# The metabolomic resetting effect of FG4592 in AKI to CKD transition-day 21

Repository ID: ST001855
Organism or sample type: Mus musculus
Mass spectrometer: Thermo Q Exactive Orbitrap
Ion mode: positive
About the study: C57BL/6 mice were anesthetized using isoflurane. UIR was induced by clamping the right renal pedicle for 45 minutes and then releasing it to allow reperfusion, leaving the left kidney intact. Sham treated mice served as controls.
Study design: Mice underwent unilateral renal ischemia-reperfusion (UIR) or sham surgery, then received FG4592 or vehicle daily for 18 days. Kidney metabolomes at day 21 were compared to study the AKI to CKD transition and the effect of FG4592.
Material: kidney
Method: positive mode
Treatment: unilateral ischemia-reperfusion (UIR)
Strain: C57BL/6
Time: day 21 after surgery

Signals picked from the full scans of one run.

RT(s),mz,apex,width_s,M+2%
519,316.2,1.1e6,6,-
519,164.1,2.5e5,49,-
519,140.1,2.1e5,9,-
521,102.1,1.7e6,8,-
521,204.1,1.0e6,6,-
521,167.0,6.7e5,275,-
521,260.2,2.5e5,6,-
521,133.1,1.9e5,12,-
522,144.1,9.1e5,12,-
522,295.2,8.0e5,5,-
522,94.0,6.3e5,161,-
522,199.2,5.3e5,23,-
522,144.1,4.8e5,15,-
522,129.1,3.5e5,6,-
524,306.2,1.4e6,6,-
524,172.1,7.8e5,8,-
524,304.2,6.4e5,5,-
524,211.1,4.8e5,6,-
524,226.1,1.8e5,11,-
525,166.1,8.9e5,20,-
525,136.1,7.4e5,11,-
525,171.1,4.2e5,34,-
525,90.5,3.5e5,9,-
525,141.1,2.9e5,12,-
525,191.1,2.6e5,35,-
527,233.1,1.6e6,6,-
527,123.1,1.1e6,11,-
527,130.1,7.4e5,6,-
527,151.1,4.1e5,6,-
527,138.1,3.3e5,8,-
527,140.0,2.4e5,114,-
527,181.1,1.8e5,11,-
528,205.1,2.1e6,17,4
528,171.1,2.0e6,9,-
528,172.1,1.7e6,9,-
528,217.2,4.0e5,11,-
528,154.0,2.4e5,20,-
528,169.1,2.3e5,25,-
528,141.1,2.3e5,11,-
528,100.1,1.8e5,8,-
528,125.1,1.8e5,20,-
528,163.0,1.7e5,49,-
530,113.0,1.3e6,18,-
530,123.1,1.2e6,9,-
530,114.1,4.7e5,38,-
530,84.1,4.6e5,6,-
530,129.1,3.6e5,6,-
530,123.0,3.3e5,15,-
530,110.5,3.2e5,31,-
530,155.1,2.4e5,14,-
530,222.1,2.0e5,47,-
530,100.1,1.9e5,11,-
530,122.1,1.6e5,24,-
531,104.1,8.3e5,8,-
531,143.1,5.5e5,6,-
531,90.5,3.6e5,41,-
531,198.1,2.7e5,14,-
531,98.0,2.5e5,205,-
531,168.1,1.8e5,17,-
531,705.2,1.7e5,18,-
533,102.1,1.3e6,306,-
533,102.1,8.6e5,6,-
533,130.1,4.6e5,8,-
533,122.1,1.8e5,48,-
534,132.1,2.4e6,8,-
534,144.1,8.8e5,11,-
534,128.1,7.9e5,23,-
534,166.0,5.1e5,6,-
534,114.1,4.0e5,140,-
534,172.1,3.4e5,26,-
534,191.1,2.7e5,21,-
534,169.1,2.0e5,12,-
534,213.2,2.0e5,5,-
534,170.1,1.5e5,26,-
536,205.1,2.0e6,11,-
536,120.1,4.9e5,20,-
536,187.1,3.2e5,8,-
536,99.5,2.9e5,31,-
536,174.1,1.9e5,24,-
538,237.2,3.1e5,23,-
538,168.1,1.6e5,17,-
538,100.1,1.5e5,9,-
539,182.2,2.7e6,4,-
539,123.1,1.1e6,5,-
539,301.1,9.9e5,18,-
539,183.0,7.9e5,6,-
539,174.1,5.1e5,9,-
539,138.1,3.3e5,9,-
539,137.1,2.0e5,18,-
539,99.1,1.9e5,35,-
539,153.1,1.8e5,6,-
540,174.2,1.3e6,6,-
540,129.1,4.5e5,26,-
540,154.1,2.0e5,14,-
542,171.1,2.2e6,14,-
542,102.1,1.8e6,17,-
542,123.1,1.2e6,9,-
542,128.1,8.1e5,6,-
542,130.2,7.5e5,6,-
542,107.1,4.9e5,17,-
542,157.0,3.5e5,69,-
542,125.1,1.8e5,20,-
542,133.1,1.7e5,14,-
542,139.1,1.5e5,17,-
543,205.1,2.0e6,6,-
543,174.1,1.0e6,6,-
543,166.1,7.8e5,18,-
543,139.0,6.5e5,34,-
543,146.1,4.2e5,107,-
543,212.1,4.0e5,5,-
543,141.1,3.3e5,9,-
543,174.1,2.7e5,23,-
545,144.1,9.2e5,6,-
545,144.1,4.1e5,6,-
545,129.1,3.5e5,11,-
546,205.1,2.0e6,8,-
546,113.0,1.3e6,18,-
546,238.1,6.7e5,5,-
546,120.1,5.6e5,79,-
546,151.1,4.4e5,12,-
546,156.0,3.5e5,127,-
546,109.1,2.2e5,9,-
546,152.1,2.0e5,12,-
548,132.1,2.6e6,21,-
548,171.1,2.2e6,17,-
548,114.1,9.8e5,11,-
548,104.1,8.9e5,18,-
548,194.1,8.7e5,40,-
548,224.1,7.6e5,21,-
548,171.1,4.4e5,17,-
548,211.1,2.2e5,37,-
548,273.2,1.6e5,9,-
550,123.1,1.2e6,15,-
550,144.1,8.9e5,23,-
550,99.1,1.7e5,9,-
551,111.1,6.0e5,6,-
551,99.5,3.0e5,14,-
551,191.0,2.5e5,9,-
551,137.1,2.1e5,17,-
553,200.1,9.3e5,6,-
553,199.2,5.9e5,41,-
553,299.1,4.1e5,8,-
553,237.2,2.7e5,15,-
553,206.1,2.3e5,12,-
553,219.2,1.6e5,9,-
553,95.0,1.6e5,12,-
554,166.1,7.3e5,6,-
554,141.1,3.3e5,12,-
554,123.0,2.7e5,69,-
554,164.1,2.0e5,18,-
554,133.1,1.8e5,9,-
554,754.9,1.7e5,21,-
556,136.1,7.4e5,15,-
556,151.1,4.7e5,9,-
556,110.5,3.4e5,24,-
556,755.0,1.6e5,20,-
557,163.0,2.2e5,24,-
557,169.1,2.0e5,15,-
557,199.0,2.0e5,269,-
557,122.1,1.9e5,23,-
559,205.1,2.0e6,12,-
559,123.1,1.1e6,11,-
559,301.1,9.9e5,17,-
559,102.1,7.1e5,6,-
559,138.1,3.0e5,8,-
560,104.1,8.9e5,15,-
560,107.1,4.7e5,9,-
560,321.1,2.4e5,5,-
560,133.1,1.8e5,12,-
560,165.1,1.6e5,21,-
562,171.1,1.9e6,6,-
562,119.1,2.7e5,85,-
562,135.1,2.1e5,18,-
562,168.1,1.8e5,18,-
563,113.0,1.3e6,18,-
563,109.1,1.1e6,6,-
563,144.1,9.8e5,5,-
563,127.1,3.8e5,8,-
563,144.1,3.6e5,6,-
563,99.1,2.0e5,15,-
563,211.1,1.7e5,20,-
563,208.1,1.5e5,8,-
565,132.1,2.7e6,6,-
565,136.1,9.0e5,23,-
565,128.1,8.4e5,49,-
565,224.1,7.8e5,17,-
565,122.5,5.9e5,222,-
565,88.1,4.9e5,110,-
565,218.1,4.3e5,6,-
565,179.1,3.1e5,64,-
565,200.1,2.5e5,9,-
565,163.0,2.0e5,14,-
565,100.1,1.9e5,12,-
565,140.1,1.8e5,14,-
566,132.1,2.6e6,8,-
566,171.1,2.3e6,21,-
566,205.1,2.2e6,6,4
566,144.1,4.6e5,28,-
566,141.1,3.3e5,28,-
566,187.1,3.2e5,14,-
